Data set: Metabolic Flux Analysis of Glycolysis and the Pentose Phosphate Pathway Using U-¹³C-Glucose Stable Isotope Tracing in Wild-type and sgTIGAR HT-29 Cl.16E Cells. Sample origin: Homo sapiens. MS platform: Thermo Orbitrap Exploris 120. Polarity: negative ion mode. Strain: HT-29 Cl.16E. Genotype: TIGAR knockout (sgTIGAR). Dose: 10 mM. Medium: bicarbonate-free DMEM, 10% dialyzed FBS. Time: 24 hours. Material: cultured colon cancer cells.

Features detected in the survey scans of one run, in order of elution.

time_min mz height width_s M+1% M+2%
3.71 72.9931 2.3e5 2 - -
3.71 80.9168 2.1e5 2 - -
3.71 223.0201 2.1e5 3 - -
3.71 296.9525 2.0e5 2 - -
3.71 372.1290 1.8e6 2 9 27
3.71 377.1458 1.6e6 2 - -
3.71 112.9856 1.1e6 3 - -
3.71 90.0188 1.0e6 2 - -
3.71 217.0030 6.8e5 11 - -
3.71 184.0729 4.7e5 3 - -
3.71 248.0719 4.5e5 2 - -
3.71 320.9970 3.5e5 2 - -
3.71 372.1220 3.3e5 2 - -
3.71 377.1387 2.5e5 2 - -
3.71 160.0615 2.1e5 2 - -
3.71 87.0088 2.0e5 3 - -
3.72 136.0518 9.4e5 1 - -
3.72 333.0776 6.8e5 1 - -
3.72 85.0043 5.7e5 11 - -
3.72 304.1345 4.5e5 2 - -
3.72 581.1891 3.7e5 1 - -
3.72 407.0958 2.8e5 1 - -
3.72 412.1129 2.4e5 1 - -
3.72 317.1178 2.0e6 2 - -
3.72 149.0551 1.8e6 3 - -
3.72 455.1629 1.1e6 1 - -
3.72 389.0853 9.6e5 1 - -
3.72 154.0623 9.0e5 3 - -
3.72 394.1019 7.4e5 1 - -
3.72 75.0088 6.9e5 2 - -
3.72 278.1180 6.4e5 1 - -
3.72 286.1038 5.1e5 1 - -
3.72 316.1215 4.6e5 2 - -
3.72 119.0350 3.5e5 3 - -
3.72 73.0206 3.2e5 2 - -
3.72 83.0251 3.1e5 2 - -
3.72 275.1080 3.0e5 1 - -
3.72 361.1350 2.9e5 1 - -
3.72 302.0637 2.7e5 1 - -
3.72 130.0510 2.4e5 3 - -
3.72 312.9266 2.2e5 2 - -
3.72 119.0170 2.1e5 4 - -
3.72 255.0899 2.1e5 1 - -
3.72 111.0200 2.0e5 14 - -
3.72 316.1147 2.0e5 1 - -
3.73 100.0306 9.0e5 2 - -
3.73 164.0717 7.0e5 4 - -
3.73 269.0794 6.6e5 2 - -
3.73 71.0139 5.9e5 3 - -
3.73 113.0245 5.8e5 2 - -
3.73 371.1598 5.6e5 2 - -
3.73 131.0445 3.9e5 3 - -
3.73 211.0726 3.5e5 2 - -
3.73 103.0222 3.2e5 2 - -
3.73 101.0244 3.2e5 4 - -
3.73 353.1490 2.6e5 1 - -
3.73 74.9998 2.5e5 3 - -
3.73 87.0273 8.4e5 3 - -
3.73 116.0717 8.3e5 3 - -
3.73 183.0606 3.8e5 1 - -
3.73 117.0378 3.6e5 3 - -
3.73 102.0463 3.1e5 3 - -
3.73 85.0295 2.6e5 3 - -
3.73 161.0455 2.5e5 5 - -
3.73 76.0396 9.4e5 3 - -
3.73 242.0969 2.3e5 1 - -
3.73 77.0155 2.3e5 2 - -
3.73 134.0361 1.9e5 2 - -
3.74 158.9890 1.1e6 1 - -
3.74 100.0306 6.2e5 2 - -
3.74 172.0009 2.6e5 2 - -
3.75 114.0561 1.1e6 5 - -
3.76 179.0561 5.2e5 25 - -
3.77 116.0717 7.2e5 7 - -
3.77 132.9464 2.0e6 2 - -
3.77 152.9959 1.1e6 1 - -
3.77 156.0059 9.6e5 2 - -
3.77 118.0695 3.9e5 7 - -
3.77 820.7834 3.8e5 7 - -
3.78 89.0244 1.3e6 5 - -
3.78 156.9865 5.7e5 4 - -
3.78 631.9051 3.7e5 8 - -
3.78 332.8959 2.0e5 2 - -
3.79 134.9434 6.9e5 7 - -
3.79 71.8755 6.5e5 2 - -
3.79 916.7623 3.4e5 6 19 -
3.79 312.9325 2.4e5 2 - -
3.79 606.8629 3.1e5 3 - -
3.79 355.9194 2.3e5 7 - -
3.80 156.9942 8.3e5 6 - -
3.80 156.9963 3.7e5 6 - -
3.80 886.7615 2.6e5 7 - -
3.80 230.9234 5.4e5 6 - -
3.80 201.0710 4.3e5 7 - -
3.80 299.0025 3.6e5 8 - -
3.80 356.9475 2.6e5 3 - -
3.80 787.7898 2.1e5 5 - -
3.81 788.7844 2.9e5 6 - -
3.81 626.8269 2.0e5 4 - -
3.81 728.8790 1.5e6 8 - -
